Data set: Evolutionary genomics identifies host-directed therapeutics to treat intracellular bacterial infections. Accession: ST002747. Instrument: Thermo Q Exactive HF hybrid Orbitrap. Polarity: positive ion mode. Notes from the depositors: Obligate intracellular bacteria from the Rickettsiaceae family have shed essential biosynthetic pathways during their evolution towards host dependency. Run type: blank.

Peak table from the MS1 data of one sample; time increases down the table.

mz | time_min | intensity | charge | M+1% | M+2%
196.2195 | 8.99 | 9.6e4 | - | - | -
251.0467 | 8.99 | 8.5e4 | - | - | -
214.0634 | 8.99 | 6.4e4 | - | - | -
196.1836 | 8.99 | 9.8e4 | - | - | -
156.1260 | 9.01 | 1.3e5 | - | - | -
95.0492 | 9.03 | 3.7e5 | - | - | -
214.1119 | 9.03 | 1.2e5 | - | - | -
226.9512 | 9.03 | 7.7e4 | - | - | -
77.0391 | 9.04 | 3.3e5 | - | - | -
226.1636 | 9.04 | 8.4e4 | - | - | -
308.0909 | 9.05 | 2.6e5 | - | - | -
90.9767 | 9.06 | 2.3e5 | - | - | -
330.0729 | 9.06 | 1.1e5 | - | - | -
64.0159 | 9.06 | 8.9e5 | 1 | 4 | -
184.0580 | 9.06 | 4.9e5 | - | - | -
132.1019 | 9.07 | 8.3e5 | - | - | -
223.9881 | 9.07 | 2.2e5 | - | - | -
107.9668 | 9.08 | 2.6e5 | - | - | -
80.9479 | 9.08 | 1.4e5 | - | - | -
108.0444 | 9.08 | 6.8e4 | - | - | -
114.0914 | 9.08 | 6.4e5 | - | - | -
97.0397 | 9.08 | 1.2e5 | - | - | -
196.1557 | 9.08 | 1.1e5 | - | - | -
277.9651 | 9.08 | 7.5e4 | - | - | -
211.0745 | 9.09 | 1.5e5 | - | - | -
233.0565 | 9.10 | 7.6e4 | - | - | -
206.1021 | 9.10 | 6.6e4 | - | - | -
169.0641 | 9.11 | 1.2e5 | - | - | -
151.0793 | 9.11 | 1.0e6 | - | - | -
88.0757 | 9.11 | 8.5e5 | - | - | -
196.1778 | 9.11 | 2.6e5 | - | - | -
402.1700 | 9.11 | 1.4e5 | - | - | -
424.1520 | 9.11 | 7.5e4 | - | - | -
158.9642 | 9.11 | 6.8e4 | - | - | -
93.0738 | 9.12 | 1.1e6 | - | - | -
98.9842 | 9.12 | 1.3e5 | - | - | -
112.1121 | 9.13 | 4.4e5 | - | - | -
162.9070 | 9.13 | 8.2e4 | - | - | -
214.1119 | 9.14 | 9.0e4 | - | - | -
62.0602 | 9.15 | 8.7e4 | - | - | -
